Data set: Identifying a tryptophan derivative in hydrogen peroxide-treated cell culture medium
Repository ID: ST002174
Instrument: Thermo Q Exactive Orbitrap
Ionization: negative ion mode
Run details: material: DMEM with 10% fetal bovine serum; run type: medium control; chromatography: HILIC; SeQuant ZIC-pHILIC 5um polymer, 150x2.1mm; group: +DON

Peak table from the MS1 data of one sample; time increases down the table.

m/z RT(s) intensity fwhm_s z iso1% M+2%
195.0670 256 2.1e4 22 - - -
106.0203 257 2.2e5 9 - - -
105.9349 257 1.5e5 26 - - -
132.0479 257 1.2e5 33 - - -
252.1002 257 8.9e4 58 - - -
195.9683 257 8.7e4 14 - - -
154.9976 257 7.7e4 17 - - -
293.9195 257 6.9e4 18 - - -
154.9415 257 6.2e4 17 - - -
107.9330 257 6.1e4 23 - - -
214.8324 257 5.3e4 16 - - -
221.8001 257 4.8e4 18 - - -
105.0585 257 4.7e4 29 - - -
194.8679 257 4.6e4 16 - - -
204.9342 257 4.1e4 17 - - -
197.9665 257 3.9e4 16 - - -
121.0521 257 3.8e4 20 - - -
270.1110 257 3.7e4 13 - - -
162.9810 257 2.9e4 21 - - -
206.9843 257 2.5e4 25 - - -
205.1080 257 2.3e4 30 - - -
203.1045 257 2.2e4 35 - - -
131.0203 258 8.6e4 38 - - -
125.8980 258 7.7e4 29 - - -
204.9861 258 5.2e4 25 - - -
212.8343 258 4.2e4 17 - - -
205.8318 258 2.1e4 11 - - -
106.0196 260 1.8e5 13 - - -
180.0151 260 1.6e5 30 - - -
132.8668 260 1.5e5 30 - - -
98.9480 260 8.4e4 9 - - -
128.0165 260 7.0e4 39 - - -
172.0396 260 6.3e4 42 - - -
295.9175 260 5.9e4 14 - - -
223.7980 260 4.6e4 14 - - -
127.8962 260 4.3e4 27 - - -
134.8651 260 4.1e4 34 - - -
136.8622 260 3.6e4 14 - - -
203.8684 260 3.0e4 16 - - -
203.8338 260 3.0e4 19 - - -
100.9451 260 2.7e4 5 - - -
126.0550 260 2.4e4 66 - - -
106.0594 261 1.7e5 12 - - -
125.8992 261 1.1e5 29 - - -
134.8637 261 7.7e4 27 - - -
115.0026 261 3.0e4 25 - - -
205.8666 261 2.3e4 17 - - -
133.9907 266 3.4e4 14 - - -
107.0558 267 4.0e4 9 - - -
94.9630 267 3.1e4 8 - - -
94.9967 267 2.7e4 9 - - -
91.0056 267 2.6e4 8 - - -
91.0389 269 6.4e4 5 - - -
162.0553 269 2.5e4 23 - - -
162.9020 270 2.3e5 12 - - -
164.8991 270 1.3e5 10 - - -
178.0502 270 4.5e4 43 - - -
106.0202 273 1.7e5 19 - - -
144.0445 273 6.5e4 14 - - -
164.0378 273 4.5e4 36 - - -
94.9626 273 3.5e4 93 - - -
133.0860 273 2.1e4 18 - - -
121.0521 274 2.2e4 15 - - -
106.0597 279 1.6e5 8 - - -
143.0353 279 4.8e4 9 - - -
190.0537 279 3.6e4 49 - - -
126.9349 279 3.3e4 16 - - -
137.0823 279 2.5e4 26 - - -
357.0620 280 5.2e4 11 - - -
99.0441 280 3.3e4 58 - - -
166.0807 280 3.0e4 26 - - -
128.9319 280 2.4e4 11 - - -
106.0206 281 1.0e5 10 - - -
178.0264 281 3.8e4 14 - - -
184.9673 281 3.6e4 13 - - -
358.8808 281 2.6e4 49 - - -
220.9359 281 2.6e4 127 - - -
91.0389 283 5.4e4 18 - - -
107.0156 283 3.7e4 10 - - -
106.0597 286 1.6e5 4 - - -
106.0200 288 2.1e5 10 - - -
143.0353 288 6.4e4 7 - - -
202.1093 288 2.2e4 17 - - -
106.0996 289 3.5e4 18 - - -
117.0546 290 1.2e5 35 - - -
91.0052 290 3.3e4 50 - - -
201.1238 290 3.1e4 45 - - -
93.0276 290 2.7e4 21 - - -
93.0178 292 8.0e4 72 - - -
176.0379 292 5.1e4 37 - - -
244.0839 292 2.3e4 26 - - -
106.0593 293 1.6e5 5 - - -
143.0353 294 6.1e4 7 - - -
122.0362 294 3.6e4 8 - - -
105.9807 294 3.3e4 11 - - -
217.0726 294 2.1e4 20 - - -
106.0600 297 1.7e5 8 - - -
186.1128 297 1.5e5 47 - - -
155.0704 297 6.7e4 17 - - -
94.9631 297 3.1e4 7 - - -
